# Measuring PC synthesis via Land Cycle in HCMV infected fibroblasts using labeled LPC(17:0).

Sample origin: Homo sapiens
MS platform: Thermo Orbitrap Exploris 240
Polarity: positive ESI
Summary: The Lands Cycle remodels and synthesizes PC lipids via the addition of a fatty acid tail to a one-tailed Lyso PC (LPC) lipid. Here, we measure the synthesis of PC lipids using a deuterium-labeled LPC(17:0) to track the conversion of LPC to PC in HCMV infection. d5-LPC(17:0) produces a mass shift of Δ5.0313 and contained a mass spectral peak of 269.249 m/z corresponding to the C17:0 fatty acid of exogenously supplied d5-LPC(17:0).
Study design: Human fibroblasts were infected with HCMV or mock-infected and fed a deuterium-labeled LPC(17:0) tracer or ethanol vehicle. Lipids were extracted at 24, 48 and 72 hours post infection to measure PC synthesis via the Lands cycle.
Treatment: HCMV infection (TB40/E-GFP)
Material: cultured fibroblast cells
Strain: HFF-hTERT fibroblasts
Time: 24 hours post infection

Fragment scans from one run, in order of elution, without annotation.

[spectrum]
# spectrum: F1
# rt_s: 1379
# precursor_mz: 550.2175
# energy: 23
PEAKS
  332.6650  22
  319.0658  21
  302.9785  23
  231.7992  21
  202.0775  100
  160.9863  23
  75.0439  19

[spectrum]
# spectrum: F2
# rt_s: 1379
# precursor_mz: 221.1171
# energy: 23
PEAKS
  221.1168  100
  202.0777  26
  193.8455  7
  90.9766  22

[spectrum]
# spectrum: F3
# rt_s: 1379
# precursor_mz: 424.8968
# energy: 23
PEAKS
  409.7357  16
  202.0777  100
  164.1762  19
  133.0172  15
  125.9800  17
  107.1305  18
  84.1186  15

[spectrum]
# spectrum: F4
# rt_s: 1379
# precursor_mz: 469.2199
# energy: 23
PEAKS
  469.2180  100
  286.8301  18
  273.0075  20
  202.0772  98
  152.0721  18
  133.0613  18

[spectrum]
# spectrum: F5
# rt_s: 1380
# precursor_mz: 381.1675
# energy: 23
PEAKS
  381.1669  100
  324.1873  4
  322.8826  4
  321.1805  4
  220.2688  4
  202.0777  20
  183.8172  4
  165.1390  4
  162.1641  4
  162.1548  5
  153.9904  4
  66.9516  4

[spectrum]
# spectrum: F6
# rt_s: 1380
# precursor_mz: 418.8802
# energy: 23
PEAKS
  350.8927  18
  282.0805  16
  255.7712  16
  240.2438  19
  203.0820  19
  202.0776  100

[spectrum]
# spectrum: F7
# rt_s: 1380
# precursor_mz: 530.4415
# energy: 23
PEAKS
  428.8027  20
  410.1127  19
  401.1265  16
  203.0818  26
  202.0777  100
  64.9562  16

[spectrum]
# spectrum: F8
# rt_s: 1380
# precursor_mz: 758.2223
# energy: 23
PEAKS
  503.1072  52
  429.0882  69
  415.0367  45
  359.0287  32
  355.0702  42
  341.0187  9
  299.0617  100
  281.0506  31
  239.0948  16
  225.0429  13
  221.0847  9
  202.0781  15
  167.0558  9
  149.0450  12

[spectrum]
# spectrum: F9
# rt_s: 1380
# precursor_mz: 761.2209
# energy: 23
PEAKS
  506.1040  14
  505.1029  12
  431.0886  12
  429.0898  12
  417.0343  12
  361.0252  11
  356.0721  8
  301.0592  9
  300.0617  20
  299.0621  20
  281.0517  13
  202.0781  26
  184.0732  100
  107.0192  9

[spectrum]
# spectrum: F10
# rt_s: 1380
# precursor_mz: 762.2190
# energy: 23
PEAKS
  507.1064  24
  466.4849  21
  463.2247  22
  450.1257  23
  431.0862  24
  381.0429  19
  299.0625  22
  291.0290  20
  268.2648  23
  202.0775  100
  184.0735  74
  88.9783  26

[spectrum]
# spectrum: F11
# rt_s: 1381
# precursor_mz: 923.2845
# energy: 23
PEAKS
  923.2826  100
  871.3688  11
  757.9665  11
  255.3101  12
  202.0781  41
  198.1729  11
  153.9558  11

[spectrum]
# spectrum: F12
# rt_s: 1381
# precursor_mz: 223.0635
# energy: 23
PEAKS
  223.0636  100
  202.0778  52
  96.8894  15

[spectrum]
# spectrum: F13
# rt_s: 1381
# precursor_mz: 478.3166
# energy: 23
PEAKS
  467.0593  26
  409.0935  29
  308.0215  26
  300.3318  27
  227.1840  31
  202.0776  100
  141.9698  28
  103.0412  29
  92.1284  32
  60.9746  28
  56.9504  26

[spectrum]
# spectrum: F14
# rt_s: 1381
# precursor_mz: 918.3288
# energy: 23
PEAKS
  889.7672  31
  850.6343  29
  817.0079  28
  495.4655  30
  373.4174  30
  325.1135  100
  290.0629  30
  235.1322  30
  230.8658  31
  202.0781  100
  160.1604  29
  154.9298  34

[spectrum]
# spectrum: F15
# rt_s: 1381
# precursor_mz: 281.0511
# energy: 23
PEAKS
  281.0510  55
  266.3355  23
  207.1499  25
  204.7785  22
  202.0779  100
  197.1686  24
  196.8283  21
  163.0982  24
  144.1405  22
  113.1292  23
  75.9600  22

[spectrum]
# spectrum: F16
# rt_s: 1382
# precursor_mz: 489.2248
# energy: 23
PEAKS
  489.2256  100
  472.8436  7
  448.7778  6
  418.9942  10
  333.2603  5
  202.0775  34
  66.9948  6

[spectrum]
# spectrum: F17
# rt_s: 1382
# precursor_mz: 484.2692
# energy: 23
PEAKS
  484.2760  49
  431.7622  21
  317.9767  22
  280.8422  21
  202.0780  100
  133.9935  27
  85.9933  23
  60.0277  22

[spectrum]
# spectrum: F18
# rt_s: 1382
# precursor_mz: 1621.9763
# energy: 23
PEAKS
  1476.9750  30
  812.5909  36
  509.9733  35
  498.7384  33
  327.8058  29
  276.0389  30
  202.0779  100

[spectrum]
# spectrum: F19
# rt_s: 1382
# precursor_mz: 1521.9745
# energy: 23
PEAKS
  1521.9739  100
  1305.1492  16
  1161.1935  19
  1161.0397  16
  459.9848  14
  435.0503  16
  228.1271  14
  215.2652  14
  202.0781  57
  184.1803  14
  177.9181  15
  172.9216  12
  162.4547  14
  158.1239  13

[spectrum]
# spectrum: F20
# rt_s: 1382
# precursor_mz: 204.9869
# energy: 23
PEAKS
  204.9869  100
  202.0779  47
  155.8658  11
  88.9783  13
  53.9015  10

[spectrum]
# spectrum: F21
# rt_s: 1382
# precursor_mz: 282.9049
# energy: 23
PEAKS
  208.1566  22
  202.0770  100
  177.9005  18
  175.7888  22
  119.9963  20
  101.0195  20
  95.0769  19

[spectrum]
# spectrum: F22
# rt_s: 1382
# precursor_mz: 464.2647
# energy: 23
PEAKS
  381.7242  20
  202.0775  100
  149.2851  15
  105.2943  15
  103.4886  14
  97.1180  15
  94.5366  15
  74.3256  15
  59.8249  15
  59.4814  16
  51.3250  15

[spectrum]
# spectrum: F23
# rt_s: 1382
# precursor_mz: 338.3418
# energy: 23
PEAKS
  338.3415  100
  310.1460  23
  283.0258  27
  246.7821  24
  239.2084  28
  202.0775  93
  88.0642  24
  82.9834  23
  65.0612  23
  58.0142  23

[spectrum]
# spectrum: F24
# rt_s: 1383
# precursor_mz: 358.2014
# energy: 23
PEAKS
  304.2301  24
  266.3128  23
  202.0778  100
  158.9754  28
  55.8916  22

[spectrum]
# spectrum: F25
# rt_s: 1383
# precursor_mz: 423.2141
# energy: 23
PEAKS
  423.2136  100
  232.0115  6
  203.0837  8
  202.0770  47

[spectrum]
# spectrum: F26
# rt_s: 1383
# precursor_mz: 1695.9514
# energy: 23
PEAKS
  1246.3641  20
  1149.4739  19
  1087.7051  21
  1026.2249  18
  624.6674  20
  396.3770  17
  315.8614  18
  262.0048  17
  218.0219  18
  202.0776  100
  181.3573  18
  163.9324  17

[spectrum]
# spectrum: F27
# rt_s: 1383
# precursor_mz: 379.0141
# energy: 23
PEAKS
  270.1765  17
  202.0776  100
  101.0998  17
  96.9228  18

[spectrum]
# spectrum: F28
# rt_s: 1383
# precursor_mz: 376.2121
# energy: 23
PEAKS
  254.2039  20
  202.0773  100
  196.0202  19
  169.1185  18
  147.8468  21
  88.8809  19
  72.9995  19

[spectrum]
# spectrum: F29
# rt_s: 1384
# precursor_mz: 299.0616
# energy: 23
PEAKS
  299.0616  56
  279.1842  21
  251.8728  18
  247.2056  19
  225.1270  19
  202.0780  100
  70.0823  19

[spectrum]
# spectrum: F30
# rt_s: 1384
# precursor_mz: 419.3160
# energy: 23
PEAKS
  245.2393  15
  203.0821  19
  202.0775  100
  134.9781  15
  57.0827  14

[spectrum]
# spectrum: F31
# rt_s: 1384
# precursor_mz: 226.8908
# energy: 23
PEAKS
  202.0775  100
  143.0712  23
  85.0795  20

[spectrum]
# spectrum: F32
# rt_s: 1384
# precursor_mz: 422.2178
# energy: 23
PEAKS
  267.9928  25
  266.8112  24
  203.0853  32
  202.0778  100
  163.0949  31
  126.8880  24
  75.9625  23

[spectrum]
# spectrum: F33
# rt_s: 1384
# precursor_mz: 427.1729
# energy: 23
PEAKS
  427.1721  100
  304.1866  14
  238.2339  13
  202.0778  80
  186.0719  13
  184.2055  12
  144.8662  15
  85.1101  14
  71.0784  16
  60.9358  13

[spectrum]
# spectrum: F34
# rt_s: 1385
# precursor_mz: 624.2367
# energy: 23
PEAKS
  459.1394  18
  369.1199  25
  295.1028  31
  250.2420  20
  239.0951  27
  220.2634  16
  202.0775  100
  187.8648  19
  170.2180  18
  134.8224  18
  109.1068  17
  105.0728  20

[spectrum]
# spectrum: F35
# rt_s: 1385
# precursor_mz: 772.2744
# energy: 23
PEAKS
  683.8549  26
  549.9879  25
  369.1226  27
  202.0780  100
  92.9791  27
  80.9477  23

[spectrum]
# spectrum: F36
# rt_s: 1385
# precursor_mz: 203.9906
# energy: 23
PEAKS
  203.9905  100
  202.0776  79
  166.1663  14
  108.0029  16
  88.9783  18

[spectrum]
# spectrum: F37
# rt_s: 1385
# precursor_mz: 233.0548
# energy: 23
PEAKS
  233.0548  100
  221.0715  16
  203.0822  25
  202.0776  77
  164.9207  19
  162.9278  17
  124.0032  15
  78.9905  15
  70.0820  15

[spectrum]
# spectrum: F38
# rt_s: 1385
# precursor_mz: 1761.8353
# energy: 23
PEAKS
  1113.9934  21
  1012.1162  24
  295.5654  19
  202.0777  100
  180.0506  16

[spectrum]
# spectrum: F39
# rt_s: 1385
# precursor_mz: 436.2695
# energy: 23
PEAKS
  366.7838  30
  202.0780  100
  165.0437  31
  75.0943  24
  73.0770  23
  65.8907  28

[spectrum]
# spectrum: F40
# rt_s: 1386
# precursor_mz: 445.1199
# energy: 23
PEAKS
  359.0280  41
  341.0201  14
  282.9450  12
  279.7885  14
  233.7741  13
  217.9631  15
  202.0773  100
  199.9142  17
  95.9022  13
  85.9955  17
  56.8950  12
  56.0059  16

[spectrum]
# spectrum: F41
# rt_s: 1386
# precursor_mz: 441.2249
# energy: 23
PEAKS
  441.2243  100
  387.7751  3
  273.7357  3
  225.0216  3
  202.0776  14
  179.0365  3
  127.9631  3
  110.0614  3
  98.8724  3
  73.0346  3
  60.9642  3

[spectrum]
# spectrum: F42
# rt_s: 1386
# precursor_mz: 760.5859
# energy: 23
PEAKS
  760.5850  28
  505.1058  43
  503.1065  24
  431.0865  43
  430.0897  25
  429.0890  27
  417.0352  22
  359.0295  22
  355.0687  22
  301.0600  33
  300.0626  27
  299.0615  70
  281.0511  29
  184.0733  100

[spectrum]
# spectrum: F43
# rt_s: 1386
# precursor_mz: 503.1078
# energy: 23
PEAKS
  415.0347  65
  359.0292  33
  344.9731  23
  311.3447  23
  299.0620  87
  291.6879  20
  281.0510  31
  256.8576  19
  202.0773  100
  177.9232  19
  167.0556  34
  149.0448  21

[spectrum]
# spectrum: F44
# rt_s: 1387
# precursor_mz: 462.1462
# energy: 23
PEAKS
  378.8760  21
  279.2387  16
  278.0195  19
  243.0945  19
  207.7827  17
  203.0813  22
  202.0779  100
  73.0148  16
  65.0008  19

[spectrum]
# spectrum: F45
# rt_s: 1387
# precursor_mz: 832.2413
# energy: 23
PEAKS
  503.1094  7
  429.0887  12
  415.0381  11
  373.0797  6
  356.0733  8
  355.0701  100
  328.7550  6
  299.0615  27
  281.0514  10
  239.0947  13
  231.7715  6
  221.0850  15
  202.0775  31
  149.1002  6

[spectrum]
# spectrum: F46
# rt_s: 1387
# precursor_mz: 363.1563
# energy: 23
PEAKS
  363.1577  100
  294.8787  35
  233.0548  32
  202.0778  73
  107.0202  17
  102.9232  15
  88.9782  14
  58.0342  16
  52.9463  14

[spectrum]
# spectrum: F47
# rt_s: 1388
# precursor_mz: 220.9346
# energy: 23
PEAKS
  202.0768  100
  188.2002  19
  101.0527  24
  90.9764  95

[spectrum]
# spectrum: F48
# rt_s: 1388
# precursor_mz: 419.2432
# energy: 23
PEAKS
  366.2008  20
  202.0780  100
  152.0549  20
  134.9442  21
  88.9784  31

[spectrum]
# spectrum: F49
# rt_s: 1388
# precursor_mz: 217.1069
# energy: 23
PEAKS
  217.1062  90
  203.8287  18
  202.0778  100
  198.1225  19
  155.0705  37
  125.8319  19

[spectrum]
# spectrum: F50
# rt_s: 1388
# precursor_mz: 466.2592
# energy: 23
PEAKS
  288.1802  23
  241.0040  22
  202.0778  100
  198.7803  21
  179.8098  23
  153.0553  22
  151.1126  23
  105.8922  24

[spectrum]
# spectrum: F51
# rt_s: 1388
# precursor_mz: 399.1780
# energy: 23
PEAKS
  399.1776  100
  203.0837  2
  202.0777  8
  111.9849  2
  99.1341  2
  94.9607  2
  72.9848  2

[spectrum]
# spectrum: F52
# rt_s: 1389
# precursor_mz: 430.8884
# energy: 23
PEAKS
  361.0270  59
  360.0285  19
  233.0543  26
  203.0848  22
  202.0778  100
  111.9367  20
  75.0450  18
  58.9048  18

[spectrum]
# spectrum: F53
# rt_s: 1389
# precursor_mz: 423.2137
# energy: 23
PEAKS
  356.8505  20
  347.8104  21
  292.2312  19
  206.2055  23
  203.0830  20
  202.0781  100
  158.9342  23

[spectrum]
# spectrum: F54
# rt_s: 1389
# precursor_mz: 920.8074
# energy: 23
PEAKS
  518.0814  27
  421.0121  29
  203.0828  36
  202.0780  100
  155.1474  25

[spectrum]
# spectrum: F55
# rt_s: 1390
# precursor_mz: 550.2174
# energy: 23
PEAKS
  513.0826  16
  308.2929  19
  306.0882  18
  270.6981  16
  233.9217  14
  202.0775  100
  128.9804  18
  111.1136  15
  84.0005  15

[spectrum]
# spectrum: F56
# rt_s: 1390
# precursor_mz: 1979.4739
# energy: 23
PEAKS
  1789.2262  34
  1096.3967  33
  789.8598  26
  514.4735  30
  432.1376  28
  389.2891  28
  253.9681  28
  202.0782  100
  184.6221  24
  152.9185  27

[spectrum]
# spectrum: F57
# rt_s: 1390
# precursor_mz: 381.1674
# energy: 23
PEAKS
  381.1672  100
  203.0824  6
  202.0780  25
  173.9490  6
  102.1256  5
  64.0172  6
  53.0546  5

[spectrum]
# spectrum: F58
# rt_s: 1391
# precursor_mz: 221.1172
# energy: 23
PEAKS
  221.1173  100
  202.0775  33
  200.0586  6
  193.1226  9
  180.9163  6
  122.8575  7
  90.9765  40
  65.0798  7

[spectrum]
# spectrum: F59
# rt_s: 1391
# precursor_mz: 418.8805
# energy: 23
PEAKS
  350.8931  20
  254.7142  15
  247.1303  17
  224.1148  16
  202.0775  100
  109.0990  16

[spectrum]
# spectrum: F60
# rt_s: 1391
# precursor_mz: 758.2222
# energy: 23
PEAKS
  503.1060  57
  429.0882  68
  415.0356  41
  359.0284  34
  355.0693  48
  341.0185  7
  299.0616  100
  295.1040  11
  281.0506  34
  239.0950  20
  221.0846  16
  202.0776  17
  167.0557  11
  149.0450  8
